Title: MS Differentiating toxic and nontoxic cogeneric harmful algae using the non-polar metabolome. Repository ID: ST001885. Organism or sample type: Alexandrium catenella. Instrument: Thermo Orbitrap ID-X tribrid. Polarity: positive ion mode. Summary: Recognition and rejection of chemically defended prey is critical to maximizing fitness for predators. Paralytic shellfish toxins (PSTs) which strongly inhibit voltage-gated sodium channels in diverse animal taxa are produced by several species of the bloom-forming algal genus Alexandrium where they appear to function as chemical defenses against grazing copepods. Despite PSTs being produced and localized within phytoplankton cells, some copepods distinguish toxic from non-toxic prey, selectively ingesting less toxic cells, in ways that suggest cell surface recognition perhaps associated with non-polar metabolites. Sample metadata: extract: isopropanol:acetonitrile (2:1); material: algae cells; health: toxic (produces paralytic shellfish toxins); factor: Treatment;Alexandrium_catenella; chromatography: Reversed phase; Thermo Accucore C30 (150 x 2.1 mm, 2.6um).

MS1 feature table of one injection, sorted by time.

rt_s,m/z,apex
44,284.047,7.8e5
44,724.451,7.7e5
44,157.058,4.8e5
44,171.067,4.6e5
44,151.035,3.8e6
44,170.066,3.1e6
44,223.989,1.5e6
44,658.411,1.4e6
44,614.385,1.3e6
44,242.000,1.1e6
44,254.987,9.6e5
44,592.372,8.9e5
44,570.359,8.6e5
44,274.018,8.2e5
44,423.275,8.1e5
44,548.346,7.7e5
44,252.144,7.6e5
44,265.016,7.2e5
44,193.089,7.1e5
44,152.036,7.0e5
44,746.464,6.3e5
44,190.056,5.5e5
44,231.971,5.5e5
44,768.477,5.4e5
44,263.989,4.8e5
44,488.978,4.6e5
44,256.984,4.5e5
44,213.960,4.2e5
45,347.145,3.6e6
45,299.160,2.8e6
45,180.102,2.2e6
45,680.425,1.4e6
45,636.398,1.4e6
45,174.149,1.3e6
45,202.180,1.3e6
45,525.288,1.3e6
45,227.139,1.3e6
45,245.113,1.2e6
45,702.438,1.0e6
45,613.341,9.5e5
45,181.108,8.0e5
45,489.314,7.0e5
45,657.367,6.5e5
45,511.327,5.2e5
45,259.129,5.1e5
45,577.366,5.0e5
45,244.958,5.0e5
45,167.093,4.8e5
45,160.037,4.8e5
45,518.329,4.6e5
45,474.303,4.6e5
45,179.129,4.4e5
45,265.986,4.1e5
46,349.183,2.3e6
46,184.032,1.8e6
46,393.210,1.6e6
46,305.157,1.6e6
46,481.262,1.5e6
46,437.236,1.4e6
46,828.516,1.3e6
46,569.314,1.2e6
46,445.288,9.3e5
46,202.042,7.3e5
46,379.249,7.0e5
46,298.012,6.6e5
46,261.131,6.3e5
46,467.301,6.2e5
46,196.008,5.9e5
46,701.393,5.6e5
46,171.149,5.0e5
46,740.464,3.6e6
46,229.054,2.7e6
46,213.091,2.6e6
46,153.034,2.6e6
46,171.044,2.6e6
46,784.490,2.5e6
46,331.008,1.1e6
46,415.254,9.6e5
46,539.304,8.8e5
46,267.014,8.3e5
46,872.542,8.3e5
46,333.005,8.0e5
46,308.041,7.8e5
46,916.569,5.6e5
46,504.338,5.6e5
46,335.002,5.5e5
46,627.356,5.2e5
46,960.595,4.6e5
46,365.157,4.2e5
46,459.280,4.2e5
47,351.066,4.7e6
47,754.480,4.3e6
47,238.086,3.7e6
47,311.108,2.5e6
47,798.506,2.5e6
47,341.037,2.4e6
47,371.228,2.3e6
47,260.113,1.9e6
47,239.149,1.7e6
47,842.532,1.5e6
47,321.137,1.2e6
47,352.066,1.1e6
47,407.225,1.1e6
47,285.025,9.3e5
47,343.034,9.1e5
47,701.494,7.8e5
47,886.558,7.6e5
47,401.262,7.2e5
47,451.251,6.9e5
47,495.278,6.5e5
47,166.065,6.4e5
47,245.067,6.1e5
47,825.484,5.8e5
47,583.330,5.2e5
47,240.082,4.8e5
47,241.079,4.7e5
47,930.584,4.7e5
47,195.123,4.6e5
47,300.202,3.7e6
47,216.123,2.7e6
47,363.199,1.4e6
47,332.129,1.4e6
47,379.173,1.3e6
47,423.199,1.2e6
47,408.270,1.1e6
47,319.173,1.1e6
47,328.233,9.8e5
47,511.252,9.3e5
47,386.257,9.0e5
47,1170.569,7.9e5
47,173.448,7.4e5
47,335.147,7.2e5
47,430.283,7.2e5
47,234.113,5.7e5
47,172.097,5.5e5
47,555.278,5.2e5
47,279.170,5.1e5
47,329.134,4.1e5
48,385.243,3.5e6
48,386.275,3.2e6
48,453.845,2.9e6
48,342.249,2.4e6
48,430.301,1.9e6
48,242.139,1.5e6
48,696.538,1.3e6
48,429.269,1.2e6
48,372.259,1.1e6
48,270.191,1.1e6
48,474.327,9.7e5
48,518.353,8.6e5
48,905.680,8.2e5
48,467.225,8.1e5
48,416.285,7.5e5
48,460.312,7.2e5
48,498.401,6.7e5
48,364.243,6.6e5
48,452.296,6.1e5
48,340.259,6.1e5
48,298.222,5.6e5
48,562.380,5.5e5
48,205.066,5.0e5
48,258.097,4.4e5
48,724.570,2.0e6
48,173.449,5.6e5
48,548.364,5.2e5
49,256.154,7.0e5
49,227.175,6.3e5
51,1749.096,6.0e5
51,1749.598,4.3e5
51,251.185,7.5e5
51,372.165,6.9e5
51,1796.584,4.3e5
52,344.207,9.8e5
52,417.223,8.9e5
52,246.170,6.7e5
52,340.139,5.3e5
52,239.128,4.6e5
52,1748.595,4.4e5
52,309.227,4.4e5
54,304.263,5.9e5
54,351.180,5.3e5
54,226.180,4.9e5
54,345.272,2.2e6
54,343.259,1.1e6
54,171.149,9.7e5
54,275.139,6.2e5
55,396.238,7.3e5
55,257.128,6.1e5
56,432.259,4.9e5
56,445.254,4.8e5
57,950.662,1.1e6
57,506.361,1.1e6
57,484.348,9.5e5
57,528.374,8.4e5
57,550.387,7.1e5
57,462.335,7.1e5
57,451.165,5.8e5
57,994.688,5.6e5
57,774.558,3.2e6
57,818.584,3.1e6
57,862.610,2.7e6
57,730.531,2.5e6
57,906.636,1.9e6
57,686.505,1.8e6
57,642.479,9.7e5
57,442.337,5.2e5
57,440.322,5.0e5
57,598.453,4.6e5
58,619.479,7.6e5
58,357.275,6.0e5
59,588.374,2.3e6
59,228.196,1.1e6
59,1569.075,8.3e5
59,1552.049,5.6e5
59,273.123,5.2e5
60,524.322,6.7e5
61,343.188,1.7e6
61,552.353,7.8e5
61,500.379,5.4e5
62,578.369,6.0e5
62,309.087,4.2e5
64,393.286,2.7e6
64,421.317,2.3e6
64,376.259,1.8e6
64,371.290,1.4e6
65,271.144,1.5e6
66,1069.716,5.2e5
66,1086.743,4.9e5
66,269.295,1.6e6
66,682.395,5.6e5
66,273.160,5.4e5
66,710.426,5.0e5
67,514.359,5.2e5
68,702.494,9.3e5
69,503.312,2.2e6
69,516.332,2.0e6
69,437.193,1.4e6
69,486.266,1.0e6
69,459.249,9.9e5
69,488.301,9.0e5
69,442.259,6.6e5
69,397.201,5.4e5
69,504.276,4.4e5
70,662.463,7.0e5
70,271.144,6.0e5
71,387.193,1.1e6
71,474.298,5.4e5
72,432.251,2.3e6
72,802.589,6.3e5
72,488.314,4.2e5
72,758.563,6.7e5
72,890.641,5.9e5
72,332.316,5.6e5
72,714.536,4.8e5
72,934.667,4.7e5
73,846.615,6.7e5
73,576.353,4.7e5
74,695.325,1.4e6
74,958.552,7.0e5
74,718.401,5.4e5
74,217.159,4.3e5
74,1069.716,7.3e5
74,268.227,6.9e5
74,1086.743,4.2e5
75,508.327,3.4e6
75,244.264,7.0e5
75,724.442,8.8e5
76,271.144,1.5e6
76,361.342,4.3e5
78,372.274,4.1e5
79,697.341,1.6e6
79,304.285,9.2e5
79,720.417,6.4e5
80,304.300,1.1e6
80,508.384,8.7e5
80,552.411,7.4e5
80,464.358,6.6e5
80,596.437,5.0e5
80,958.552,9.8e5
80,510.343,6.4e5
84,492.353,4.4e6
84,297.326,1.1e6
85,458.288,1.5e6
85,500.335,9.8e5
85,514.350,8.6e5
86,556.348,4.5e6
86,349.237,3.3e6
86,1043.555,1.4e6
86,257.190,9.6e5
86,493.280,9.4e5
86,511.290,8.7e5
87,692.416,2.5e6
87,1053.722,1.5e6
87,664.385,8.7e5
87,629.347,4.9e5
88,637.229,7.9e5
90,718.401,2.7e6
90,506.369,2.2e6
91,536.358,1.6e6
92,388.212,7.2e5
92,752.473,4.3e5
93,530.332,3.7e6
93,535.288,1.1e6
93,351.253,7.9e5
93,558.364,5.8e5
93,271.144,4.1e5
93,512.358,8.1e5
93,267.172,6.1e5
94,923.678,1.3e6
94,562.359,8.3e5
94,646.326,7.4e5
94,465.350,5.8e5
95,945.659,1.1e6
95,476.358,2.0e6
96,332.331,5.9e5
97,316.321,4.0e6
97,355.224,1.4e6
97,442.329,6.2e5
97,456.345,4.2e5
97,692.416,1.3e6
97,584.356,4.1e5
98,546.364,5.0e5
98,442.353,4.8e5
98,386.290,2.2e6
98,1053.722,1.7e6
98,428.337,7.8e5
98,708.411,6.6e5
98,309.206,4.4e5
99,884.594,1.1e6
99,514.387,5.9e5
99,928.620,5.6e5
99,840.568,2.0e6
99,819.476,1.8e6
99,472.340,1.4e6
99,299.162,1.2e6
99,814.521,9.3e5
99,487.351,7.4e5
99,842.552,4.4e5
100,421.233,4.3e6
100,796.542,3.1e6
100,443.288,8.5e5
100,150.027,4.3e5
100,752.516,4.4e6
100,301.141,1.6e6
100,324.217,5.0e5
100,748.542,4.4e5
101,205.086,1.9e6
101,704.516,7.2e5
102,660.489,1.4e6
103,576.410,4.6e6
103,616.463,2.6e6
103,568.339,5.6e5
103,584.356,4.1e6
103,332.331,3.1e6
103,532.384,3.0e6
103,1123.740,9.0e5
103,1145.722,4.2e5
104,556.348,4.1e6
104,488.358,2.2e6
104,377.269,6.4e5
104,584.379,5.4e5
104,489.340,4.1e5
104,444.332,1.1e6
104,512.416,1.1e6
104,561.304,9.5e5
104,445.313,8.5e5
104,649.229,8.2e5
104,423.332,7.8e5
105,379.305,4.3e6
105,468.389,3.4e6
105,401.287,1.7e6
105,713.282,2.3e6
105,357.261,1.7e6
105,422.384,1.5e6
105,466.410,8.9e5
105,409.274,4.2e5
106,308.280,1.9e6
106,313.235,9.1e5
106,598.395,4.3e5
108,692.416,3.2e6
108,664.384,1.4e6
108,669.340,5.3e5
108,708.411,9.3e5
108,680.379,6.0e5
109,568.387,4.4e5
109,546.374,4.7e5
109,544.363,4.7e5
110,612.411,2.4e6
110,524.361,5.9e5
110,746.526,4.6e5
110,702.500,8.3e5
110,326.378,6.4e5
110,564.390,5.7e5
110,986.662,5.4e5
110,502.348,5.3e5
111,658.474,1.7e6
111,448.291,1.4e6
111,942.636,6.9e5
111,679.276,5.5e5
111,480.335,4.4e5
